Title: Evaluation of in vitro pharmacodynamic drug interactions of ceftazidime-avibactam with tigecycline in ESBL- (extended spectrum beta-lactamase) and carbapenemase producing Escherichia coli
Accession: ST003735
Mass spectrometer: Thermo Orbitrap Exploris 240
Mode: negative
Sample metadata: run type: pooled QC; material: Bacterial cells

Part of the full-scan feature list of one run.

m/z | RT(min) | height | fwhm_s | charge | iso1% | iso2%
707.4861 | 0.82 | 6.8e5 | 4 | 1 | 51 | -
83.0584 | 0.82 | 5.5e5 | 6 | - | - | -
305.1793 | 0.82 | 4.9e5 | 8 | - | - | -
255.1795 | 0.82 | 4.9e5 | 2 | - | - | -
787.5484 | 0.82 | 4.7e5 | 8 | - | - | -
261.1496 | 0.82 | 4.1e5 | 4 | - | - | -
283.1551 | 0.82 | 4.0e5 | 7 | - | - | -
789.5273 | 0.82 | 4.0e5 | 4 | - | - | -
679.4545 | 0.82 | 3.4e5 | 4 | - | - | -
179.0382 | 0.82 | 3.3e5 | 9 | - | - | -
82.8344 | 0.82 | 3.3e5 | 6 | - | - | -
285.1707 | 0.82 | 3.1e5 | 4 | - | - | -
355.1954 | 0.82 | 3.1e5 | 9 | - | - | -
286.2022 | 0.82 | 3.0e5 | 4 | - | - | -
87.0452 | 0.82 | 3.0e5 | 6 | - | - | -
273.1345 | 0.82 | 2.7e5 | 5 | - | - | -
80.0552 | 0.82 | 2.5e5 | 4 | - | - | -
263.1863 | 0.82 | 1.9e5 | 4 | - | - | -
156.0748 | 0.82 | 1.8e5 | 7 | - | - | -
267.1602 | 0.82 | 1.5e5 | 5 | - | - | -
255.1967 | 0.83 | 2.0e6 | 4 | 1 | 15 | -
665.4394 | 0.83 | 1.1e6 | 5 | 1 | 32 | -
295.2278 | 0.83 | 7.6e5 | 6 | - | - | -
169.0871 | 0.83 | 5.9e5 | 6 | - | - | -
297.1705 | 0.83 | 4.9e5 | 5 | - | - | -
341.1794 | 0.83 | 4.0e5 | 3 | - | - | -
317.1972 | 0.83 | 3.6e5 | 4 | - | - | -
321.1920 | 0.83 | 3.5e5 | 4 | - | - | -
285.2434 | 0.83 | 3.4e5 | 4 | - | - | -
303.1812 | 0.83 | 3.1e5 | 6 | - | - | -
663.4236 | 0.83 | 2.8e5 | 4 | - | - | -
347.1714 | 0.83 | 2.3e5 | 4 | - | - | -
139.0765 | 0.83 | 2.2e5 | 3 | - | - | -
211.0976 | 0.83 | 2.1e5 | 4 | - | - | -
405.2132 | 0.83 | 1.9e5 | 4 | - | - | -
333.1919 | 0.83 | 1.8e5 | 4 | - | - | -
71.0139 | 0.83 | 1.8e5 | 4 | - | - | -
271.2279 | 0.84 | 1.9e6 | 4 | 1 | 15 | -
113.0609 | 0.84 | 1.5e6 | 4 | - | - | -
195.1391 | 0.84 | 1.4e6 | 5 | - | - | -
183.1391 | 0.84 | 8.9e5 | 4 | - | - | -
257.1395 | 0.84 | 6.7e5 | 4 | - | - | -
99.0452 | 0.84 | 6.1e5 | 5 | - | - | -
763.5121 | 0.84 | 5.2e5 | 5 | 1 | 43 | -
735.4815 | 0.84 | 5.2e5 | 5 | - | - | -
257.2122 | 0.84 | 5.1e5 | 4 | - | - | -
291.1639 | 0.84 | 4.4e5 | 3 | - | - | -
267.1966 | 0.84 | 4.3e5 | 5 | - | - | -
249.1533 | 0.84 | 3.9e5 | 2 | - | - | -
247.1915 | 0.84 | 3.6e5 | 4 | - | - | -
223.1340 | 0.84 | 3.3e5 | 12 | - | - | -
195.1028 | 0.84 | 3.3e5 | 3 | - | - | -
283.1916 | 0.84 | 3.3e5 | 4 | - | - | -
289.1658 | 0.84 | 3.2e5 | 4 | - | - | -
285.1342 | 0.84 | 3.1e5 | 3 | - | - | -
253.1810 | 0.84 | 2.9e5 | 6 | - | - | -
363.2395 | 0.84 | 2.8e5 | 4 | - | - | -
325.1655 | 0.84 | 2.5e5 | 4 | - | - | -
257.1760 | 0.84 | 2.4e5 | 4 | - | - | -
299.2230 | 0.84 | 2.3e5 | 9 | - | - | -
279.1601 | 0.84 | 2.1e5 | 5 | - | - | -
245.1395 | 0.84 | 2.0e5 | 6 | - | - | -
243.1603 | 0.84 | 1.9e5 | 4 | - | - | -
762.4999 | 0.84 | 1.8e5 | 5 | - | - | -
155.0715 | 0.85 | 1.6e6 | 4 | - | - | -
305.1606 | 0.85 | 8.5e5 | 4 | - | - | -
243.1965 | 0.85 | 7.5e5 | 3 | - | - | -
241.1810 | 0.85 | 7.1e5 | 4 | - | - | -
363.2029 | 0.85 | 6.9e5 | 5 | - | - | -
277.1446 | 0.85 | 6.1e5 | 3 | - | - | -
241.1447 | 0.85 | 6.0e5 | 9 | - | - | -
307.1952 | 0.85 | 6.0e5 | 2 | - | - | -
321.1554 | 0.85 | 5.8e5 | 3 | - | - | -
379.1978 | 0.85 | 4.6e5 | 4 | - | - | -
298.0248 | 0.85 | 4.5e5 | 2 | - | - | -
229.1809 | 0.85 | 4.4e5 | 4 | - | - | -
287.1865 | 0.85 | 4.3e5 | 8 | - | - | -
317.1606 | 0.85 | 4.2e5 | 7 | - | - | -
151.0402 | 0.85 | 4.0e5 | 2 | - | - | -
362.2915 | 0.85 | 4.0e5 | 4 | - | - | -
259.1551 | 0.85 | 3.7e5 | 4 | - | - | -
327.1637 | 0.85 | 3.7e5 | 4 | - | - | -
137.0609 | 0.85 | 3.6e5 | 2 | - | - | -
251.1288 | 0.85 | 3.6e5 | 4 | - | - | -
97.0659 | 0.85 | 3.5e5 | 4 | - | - | -
243.1239 | 0.85 | 3.5e5 | 5 | - | - | -
95.0502 | 0.85 | 3.2e5 | 4 | - | - | -
333.1557 | 0.85 | 3.0e5 | 3 | - | - | -
305.1969 | 0.85 | 3.0e5 | 5 | - | - | -
281.1758 | 0.85 | 2.4e5 | 3 | - | - | -
295.1551 | 0.85 | 2.3e5 | 4 | - | - | -
291.1448 | 0.85 | 2.1e5 | 4 | - | - | -
233.1760 | 0.85 | 2.0e5 | 3 | - | - | -
303.1451 | 0.85 | 2.0e5 | 5 | - | - | -
263.1652 | 0.85 | 1.9e5 | 3 | - | - | -
275.1501 | 0.85 | 1.7e5 | 3 | - | - | -
259.1916 | 0.85 | 1.7e5 | 4 | - | - | -
245.1759 | 0.85 | 1.5e5 | 5 | - | - | -
587.3587 | 0.87 | 2.2e6 | 2 | - | - | -
220.1464 | 0.87 | 1.6e6 | 2 | - | - | -
